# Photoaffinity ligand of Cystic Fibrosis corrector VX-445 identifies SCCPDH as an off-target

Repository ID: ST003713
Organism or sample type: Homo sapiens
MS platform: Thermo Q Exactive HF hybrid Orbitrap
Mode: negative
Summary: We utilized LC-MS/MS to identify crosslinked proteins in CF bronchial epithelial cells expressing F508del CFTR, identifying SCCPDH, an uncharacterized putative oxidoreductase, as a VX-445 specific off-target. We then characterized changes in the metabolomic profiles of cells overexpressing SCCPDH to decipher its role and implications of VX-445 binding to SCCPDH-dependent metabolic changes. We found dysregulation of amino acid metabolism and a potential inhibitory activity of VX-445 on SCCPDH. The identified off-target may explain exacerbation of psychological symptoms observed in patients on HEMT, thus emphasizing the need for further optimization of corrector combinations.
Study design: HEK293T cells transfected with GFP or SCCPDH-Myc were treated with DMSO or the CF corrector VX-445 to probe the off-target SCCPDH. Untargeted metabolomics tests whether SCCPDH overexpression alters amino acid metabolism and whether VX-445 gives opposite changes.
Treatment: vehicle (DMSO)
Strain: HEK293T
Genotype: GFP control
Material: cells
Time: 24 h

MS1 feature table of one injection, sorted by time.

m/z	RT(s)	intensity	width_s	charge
129.018	469	8.1e4	6	-
331.055	469	3.9e4	7	-
232.931	469	3.8e4	11	-
299.016	469	3.1e4	4	-
75.009	469	2.9e4	5	-
331.022	469	2.8e4	5	-
202.997	470	7.7e4	9	-
244.022	470	7.4e4	7	-
349.019	470	5.2e4	6	-
245.971	470	8.6e4	7	-
100.933	470	5.3e4	13	-
367.003	470	3.8e4	3	-
338.066	470	3.7e4	6	-
111.008	470	3.5e4	2	-
435.040	470	3.3e4	8	-
211.005	470	3.3e4	6	-
531.010	470	2.4e4	3	-
103.059	470	2.0e5	2	-
316.044	470	1.4e5	7	-
286.974	470	1.0e5	8	-
188.981	470	3.7e4	9	-
390.870	470	3.5e4	8	-
391.001	470	3.2e4	4	-
168.027	470	7.9e4	10	-
101.024	470	4.1e4	9	-
484.116	470	4.0e4	7	-
240.051	470	3.5e4	6	-
431.016	470	2.5e4	7	-
369.000	471	6.6e4	9	-
346.010	471	5.7e4	7	-
343.995	471	3.6e4	4	-
516.053	471	2.5e4	4	-
180.989	471	2.4e4	4	-
337.063	471	2.2e5	9	-
74.025	471	6.6e4	5	-
183.970	471	4.8e4	7	-
315.069	471	3.3e4	6	-
506.098	471	3.2e4	8	-
228.996	471	2.7e4	11	-
171.006	471	2.4e4	7	-
246.046	471	2.4e5	4	-
414.078	471	8.1e4	4	1
287.987	471	2.9e4	8	-
399.009	472	3.3e4	8	-
507.061	472	2.7e4	6	-
491.094	472	3.9e4	3	-
169.993	472	2.8e4	8	-
247.047	472	5.9e4	4	-
338.988	472	3.6e4	6	-
415.041	473	6.3e4	4	-
437.023	473	3.4e4	4	-
131.045	474	6.9e4	1	-
436.060	474	2.7e4	4	-
243.027	474	3.3e4	5	-
963.486	475	2.8e4	6	2
403.149	476	7.1e4	5	1
96.969	477	2.1e5	17	-
426.094	477	2.7e4	5	-
113.035	477	5.4e4	6	-
354.072	477	3.3e4	6	-
388.149	477	3.1e4	4	-
217.083	478	5.6e4	4	-
213.017	478	4.3e4	7	1
559.204	478	2.6e4	4	-
370.088	478	4.1e4	6	1
199.033	479	2.5e4	6	-
195.008	479	1.4e5	2	-
88.040	480	3.5e4	6	-
195.008	480	1.5e5	3	-
359.169	481	3.0e4	5	-
134.864	483	6.4e4	17	-
383.114	486	5.3e4	6	1
131.082	487	1.6e5	5	1
174.088	487	1.3e5	5	1
146.965	487	4.3e4	8	-
378.098	487	2.8e4	5	-
235.926	488	4.5e4	24	-
203.067	488	4.3e4	6	-
132.867	489	1.1e5	12	-
136.862	489	3.3e4	16	-
106.040	490	6.0e4	1	-
238.994	491	5.6e4	4	-
341.004	491	4.0e4	25	-
365.002	491	3.7e4	2	-
282.036	491	2.7e4	3	-
138.984	491	9.2e4	2	-
408.044	491	2.6e4	2	-
386.062	491	8.2e4	3	1
343.020	491	2.1e5	3	1
270.932	491	3.4e4	4	-
138.984	492	1.3e5	1	-
500.072	492	4.5e4	3	1
521.132	494	2.0e5	4	1
138.984	494	1.6e5	2	-
179.055	494	3.2e4	1	-
785.175	494	2.6e4	5	-
179.055	495	1.7e5	1	-
686.143	495	5.1e4	7	-
920.246	495	5.3e4	4	-
463.022	495	2.7e4	10	-
220.987	495	4.5e4	13	-
381.019	495	3.5e4	5	-
188.981	495	3.0e4	16	-
92.996	495	7.5e4	22	-
399.010	496	2.7e4	7	-
226.065	496	2.6e5	1	-
349.013	496	3.8e4	13	-
231.931	496	2.2e5	18	1
474.059	496	3.3e4	4	-
217.012	496	2.6e4	6	-
481.013	496	2.7e4	7	-
152.996	496	2.4e4	6	-
406.002	497	5.6e4	5	-
168.980	497	4.6e4	8	-
228.996	497	3.3e4	11	-
307.402	497	3.2e4	7	-
413.025	497	2.6e4	10	-
128.996	497	2.4e4	6	-
76.521	497	7.4e4	7	-
447.004	497	5.1e4	4	-
254.078	497	4.1e4	7	-
307.075	497	2.1e5	7	-
615.168	497	4.4e4	5	-
390.870	497	2.8e4	11	-
635.143	497	1.5e5	7	1
76.521	497	1.4e5	7	-
476.074	497	1.0e5	4	1
106.041	497	8.7e4	2	-
278.981	497	2.9e4	5	-
131.045	498	3.3e4	10	-
304.759	498	3.2e4	7	-
361.996	498	3.2e4	4	-
232.931	498	3.2e4	7	-
173.008	498	2.6e4	7	-
404.053	498	1.1e5	5	-
166.974	498	5.4e4	4	-
317.007	498	4.4e4	12	-
299.016	498	4.0e4	11	-
173.010	498	3.6e4	3	-
273.092	498	3.5e4	5	-
288.066	498	6.1e4	7	-
141.018	498	4.8e4	1	-
267.010	498	4.5e4	12	-
333.018	498	2.7e4	5	-
423.007	498	2.5e4	18	-
94.995	499	6.3e4	7	-
285.000	499	5.5e4	12	-
111.008	499	3.5e4	3	-
331.022	499	2.9e4	6	-
201.001	499	2.8e4	11	-
204.033	499	2.6e4	3	-
167.996	499	1.1e5	4	-
700.157	499	8.2e4	3	1
261.003	499	3.8e4	8	-
306.053	499	3.6e4	3	-
192.023	499	3.5e4	7	-
666.072	499	3.2e4	3	-
431.016	499	3.2e4	9	-
99.009	499	3.0e4	6	-
689.062	499	2.5e4	3	-
351.070	499	1.6e5	4	-
302.052	499	1.4e5	5	1
175.072	499	8.9e4	4	-
125.024	499	6.8e4	5	-
185.006	499	3.9e4	12	-
657.125	499	3.7e4	3	-
330.054	499	3.4e4	5	-
449.007	499	3.0e4	9	-
278.993	499	2.8e4	2	-
159.029	499	2.5e4	5	-
433.011	499	2.4e4	8	-
653.141	499	1.5e5	4	1
204.070	499	1.1e5	4	1
87.009	499	1.1e5	3	-
667.080	499	4.7e4	3	-
159.077	499	4.2e4	4	-
117.018	499	3.8e4	6	-
344.032	499	3.1e4	4	-
168.990	500	1.3e5	4	-
291.049	500	4.5e4	4	-
211.005	500	4.2e4	4	-
367.003	500	4.0e4	6	-
120.993	500	3.8e4	9	-
390.029	500	3.3e4	6	-
334.997	500	3.2e4	11	-
249.019	500	2.5e4	8	-
301.012	500	2.5e4	2	-
277.033	500	1.1e5	4	-
249.055	500	9.6e4	4	-
359.996	500	6.8e4	5	-
110.984	500	3.9e4	4	-
141.018	500	3.4e4	3	-
675.123	500	2.6e4	5	-
153.000	500	7.4e4	8	-
235.003	500	7.2e4	11	-
147.048	500	5.8e4	5	-
247.093	500	5.5e4	3	-
252.994	500	4.4e4	11	-
374.114	500	4.4e4	4	-
536.096	500	3.6e4	3	-
